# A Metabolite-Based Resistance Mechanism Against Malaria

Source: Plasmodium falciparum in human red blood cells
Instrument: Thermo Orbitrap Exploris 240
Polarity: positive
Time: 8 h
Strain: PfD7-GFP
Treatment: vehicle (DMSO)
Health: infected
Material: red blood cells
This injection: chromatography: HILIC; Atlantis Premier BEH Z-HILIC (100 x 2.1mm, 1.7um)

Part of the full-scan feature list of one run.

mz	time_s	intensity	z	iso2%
896.3476	995	2.1e5	-	-
758.1499	995	1.8e5	-	-
887.5280	995	1.6e5	-	-
858.3371	996	3.2e5	-	-
795.3142	996	2.4e5	-	-
796.6285	996	2.1e5	-	-
839.6649	996	2.1e5	-	-
795.5241	996	1.5e5	-	-
756.3491	997	2.5e5	-	-
839.8320	997	2.4e5	-	-
845.6616	997	2.3e5	-	-
840.1097	998	3.1e5	-	-
894.2908	998	2.7e5	-	-
795.0000	998	1.8e5	-	-
756.6003	998	1.6e5	-	-
844.7187	998	3.8e5	-	-
838.2213	998	3.4e5	-	-
723.2870	998	2.7e5	-	-
837.3862	999	2.7e5	-	-
848.2172	999	1.9e5	-	-
756.5494	999	1.7e5	-	-
845.7725	999	1.4e5	-	-
840.6677	1000	4.9e5	-	-
798.5791	1000	4.4e5	-	-
844.8859	1000	3.7e5	-	-
894.5261	1000	3.3e5	-	-
847.1614	1000	2.1e5	-	-
888.8201	1000	1.9e5	-	-
305.3026	1000	1.3e5	-	-
842.9990	1001	4.4e5	-	-
228.1953	1001	4.0e5	-	-
801.5757	1001	3.3e5	-	-
800.9957	1001	2.5e5	-	-
806.6292	1001	2.4e5	-	-
886.3495	1001	1.6e5	-	-
758.5004	1002	5.3e5	-	-
758.5504	1002	5.0e5	-	-
845.0522	1002	4.5e5	2	-
758.6007	1002	4.3e5	-	-
848.9420	1002	3.6e5	-	-
796.6822	1002	3.3e5	-	-
794.6823	1002	3.2e5	-	-
894.7616	1002	2.9e5	-	-
839.9976	1002	2.4e5	-	-
309.9741	1002	2.0e5	-	-
756.4493	1002	1.8e5	-	-
796.5237	1003	5.2e5	-	-
893.5268	1003	4.9e5	-	-
223.9886	1003	4.9e5	-	-
241.9993	1003	4.6e5	-	-
891.2941	1003	4.4e5	-	-
796.4729	1003	4.4e5	-	-
892.4689	1003	4.1e5	-	-
893.7036	1003	4.0e5	1	-
895.9966	1003	3.9e5	-	-
796.0517	1003	3.8e5	-	-
759.6009	1003	3.6e5	-	-
891.3516	1003	2.8e5	-	-
192.0615	1003	2.8e5	-	-
846.3845	1003	2.8e5	-	-
761.6981	1003	2.7e5	-	-
799.7884	1003	2.7e5	-	-
759.6995	1003	2.7e5	-	-
846.1059	1003	2.4e5	2	-
894.8204	1003	2.3e5	-	-
848.2719	1003	2.2e5	2	-
805.8422	1003	2.2e5	-	-
886.2303	1003	1.9e5	-	-
802.8383	1003	1.9e5	-	-
889.3479	1003	1.8e5	-	-
845.2200	1004	5.3e5	-	-
892.4104	1004	5.2e5	-	-
800.7352	1004	4.4e5	1	-
841.9984	1004	4.3e5	3	-
847.1083	1004	3.6e5	3	-
758.1504	1004	3.5e5	1	-
794.7886	1004	3.3e5	-	-
840.7777	1004	3.2e5	-	-
847.5508	1004	3.0e5	-	-
843.0546	1004	3.0e5	-	-
337.9690	1004	2.9e5	-	-
893.7611	1004	2.9e5	-	-
806.7356	1004	2.8e5	-	-
799.7360	1004	2.8e5	-	-
890.1158	1004	2.7e5	-	-
94.0448	1004	2.7e5	-	-
794.5771	1004	2.7e5	-	-
796.0002	1004	2.4e5	-	-
839.9423	1004	2.3e5	-	-
849.9964	1004	2.2e5	-	-
805.3667	1004	2.2e5	-	-
889.2931	1004	2.0e5	-	-
804.0981	1004	1.8e5	-	-
807.5208	1004	1.5e5	-	-
893.4683	1005	5.5e5	-	-
128.0190	1005	5.1e5	-	-
843.9420	1005	5.0e5	-	-
891.7041	1005	4.4e5	-	-
844.9972	1005	4.2e5	-	-
840.7221	1005	4.0e5	-	-
844.1083	1005	3.5e5	-	-
859.6663	1005	3.3e5	-	-
891.4111	1005	3.2e5	-	-
800.2104	1005	3.1e5	-	-
847.6073	1005	3.1e5	-	-
839.7217	1005	3.0e5	-	-
805.4728	1005	2.7e5	-	-
837.2750	1005	2.7e5	-	-
843.2746	1005	2.7e5	-	-
806.8915	1005	2.3e5	-	-
760.4492	1005	2.2e5	-	-
847.8849	1005	2.2e5	-	-
423.9543	1005	2.2e5	-	-
895.7590	1005	2.2e5	-	-
804.4188	1005	2.1e5	-	-
803.3126	1005	2.1e5	-	-
899.1136	1005	2.1e5	-	-
760.7507	1005	2.1e5	-	-
892.6437	1005	1.9e5	-	-
848.3281	1005	1.9e5	-	-
848.9962	1005	1.8e5	-	-
893.5848	1006	5.1e5	1	-
893.1736	1006	5.0e5	-	-
845.1083	1006	4.9e5	-	-
893.6450	1006	4.6e5	-	-
805.5782	1006	3.8e5	-	-
805.5286	1006	3.6e5	-	-
797.8419	1006	3.6e5	-	-
838.1635	1006	3.4e5	-	-
844.8296	1006	3.4e5	3	-
800.8408	1006	3.3e5	-	-
798.7381	1006	3.1e5	-	-
851.4419	1006	2.5e5	-	-
887.5836	1006	2.5e5	-	-
839.1099	1006	2.5e5	-	-
802.2082	1006	2.3e5	-	-
806.9977	1006	1.7e5	-	-
847.9401	1006	1.7e5	-	-
800.4703	1007	5.5e5	-	-
893.2327	1007	5.3e5	-	-
759.2506	1007	5.0e5	1	-
721.1444	1007	4.6e5	-	-
844.0534	1007	4.4e5	-	-
889.5262	1007	3.7e5	-	-
850.1638	1007	3.7e5	-	-
893.0565	1007	3.7e5	-	-
846.1622	1007	3.4e5	-	-
843.3299	1007	3.4e5	-	-
849.0521	1007	3.2e5	-	-
846.3294	1007	3.0e5	-	-
797.7369	1007	3.0e5	-	-
805.7919	1007	2.7e5	-	-
892.5854	1007	2.7e5	-	-
888.4097	1007	2.7e5	-	-
779.6997	1007	2.6e5	-	-
688.5472	1007	2.6e5	-	-
894.8790	1007	2.2e5	-	-
849.1082	1007	2.1e5	3	-
849.8816	1007	2.1e5	-	-
847.3847	1007	1.9e5	3	-
796.2632	1008	5.0e5	-	-
759.6496	1008	4.3e5	-	-
800.2613	1008	4.0e5	-	-
850.1104	1008	4.0e5	-	-
850.0548	1008	3.4e5	-	-
858.3931	1008	3.0e5	-	-
845.3841	1008	2.4e5	-	-
795.8925	1008	2.3e5	-	-
888.9961	1008	2.1e5	-	-
846.2177	1008	2.0e5	-	-
795.5788	1008	1.8e5	-	-
758.6504	1009	4.1e5	-	-
894.6424	1009	4.1e5	-	-
798.6316	1009	3.9e5	-	-
888.4659	1009	3.3e5	-	-
277.1578	1009	3.1e5	-	-
887.9378	1009	2.4e5	-	-
845.3292	1009	2.1e5	-	-
801.8399	1009	2.1e5	-	-
847.2191	1009	2.0e5	-	-
896.3459	1009	1.7e5	-	-
760.4991	1010	3.9e5	-	-
801.6287	1010	2.8e5	-	-
837.9979	1010	2.5e5	3	-
892.7041	1010	2.1e5	-	-
858.1142	1010	1.8e5	3	-
886.2947	1010	1.7e5	-	-
891.7633	1010	4.9e5	-	-
844.6078	1010	4.8e5	-	-
838.9981	1010	4.4e5	-	-
837.9414	1010	3.9e5	-	-
798.9982	1010	3.4e5	-	-
840.6105	1010	3.4e5	-	-
887.8789	1010	3.2e5	-	-
891.3546	1010	3.1e5	-	-
796.5262	1010	2.9e5	-	-
779.7914	1010	2.6e5	-	-
887.2322	1010	2.6e5	-	-
889.4078	1010	2.4e5	-	-
794.8934	1010	2.3e5	-	-
